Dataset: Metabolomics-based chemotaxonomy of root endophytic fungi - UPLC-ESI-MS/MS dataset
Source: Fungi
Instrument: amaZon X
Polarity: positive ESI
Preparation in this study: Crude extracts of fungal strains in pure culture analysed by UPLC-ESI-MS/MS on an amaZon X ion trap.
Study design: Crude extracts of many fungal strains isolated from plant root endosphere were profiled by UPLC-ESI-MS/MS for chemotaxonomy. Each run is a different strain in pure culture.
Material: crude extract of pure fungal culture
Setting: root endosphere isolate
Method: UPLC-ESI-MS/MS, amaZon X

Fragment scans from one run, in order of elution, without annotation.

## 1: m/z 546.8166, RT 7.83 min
273.053   494
274.046   71
415.017   146
443.063   171
444.068   58
445.075   135
461.050   1000
462.020   275
483.010   169
501.051   837
502.025   257
503.080   96
510.978   69
529.027   150

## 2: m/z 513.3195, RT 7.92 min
439.046   61
441.087   179
442.072   127
457.048   234
458.068   106
467.059   182
468.076   65
469.066   1000
470.050   370
471.008   72
485.049   354
486.013   117
495.002   444
496.008   176

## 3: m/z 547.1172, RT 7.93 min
243.017   415
273.055   1000
274.040   180
312.964   179
443.019   174
461.019   954
462.056   264
483.014   289
501.019   472
503.124   156
511.009   247
517.002   233
518.013   301
528.997   508

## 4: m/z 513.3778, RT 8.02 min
439.070   61
441.055   142
442.073   75
457.061   180
458.068   49
467.056   215
469.067   1000
470.036   328
471.041   107
485.002   316
485.989   105
494.992   513
496.014   104
497.055   56

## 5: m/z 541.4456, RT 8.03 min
497.025   112
498.038   44
523.030   1000
524.020   370
525.030   99

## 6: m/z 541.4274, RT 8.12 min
497.091   138
498.039   31
523.008   1000
523.992   322
525.038   97

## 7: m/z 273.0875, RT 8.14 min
123.094   220
133.113   910
145.076   457
159.084   162
169.002   282
197.053   186
211.142   333
213.018   397
225.053   167
227.127   234
237.091   472
243.231   230
254.244   992
255.075   1000

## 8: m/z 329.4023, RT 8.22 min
145.115   104
147.137   134
187.139   192
189.188   114
201.098   97
237.107   108
247.077   94
251.114   132
255.112   88
265.229   78
273.131   195
293.159   427
311.151   1000
312.117   135

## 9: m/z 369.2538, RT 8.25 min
162.990   119
198.038   34
217.041   54
225.071   48
229.120   1000
230.087   135
313.081   35
327.037   52
331.188   38
339.163   44
341.091   44
349.123   120
350.256   53
351.284   56

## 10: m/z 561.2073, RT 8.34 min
273.013   130
471.062   101
481.048   357
482.120   87
497.059   412
498.040   145
499.059   400
500.051   122
515.035   207
525.018   329
526.054   80
543.022   1000
544.025   313
545.019   81

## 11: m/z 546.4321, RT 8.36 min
270.983   235
273.035   274
274.992   96
287.019   399
287.987   80
499.015   200
500.038   63
501.003   82
503.039   78
516.989   69
526.992   1000
528.012   349
529.027   350
530.045   144

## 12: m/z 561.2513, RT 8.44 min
273.010   107
275.032   287
471.093   111
481.043   408
482.032   108
497.029   421
498.043   166
499.015   510
500.057   174
514.987   180
524.993   353
543.020   1000
544.023   274
545.020   104
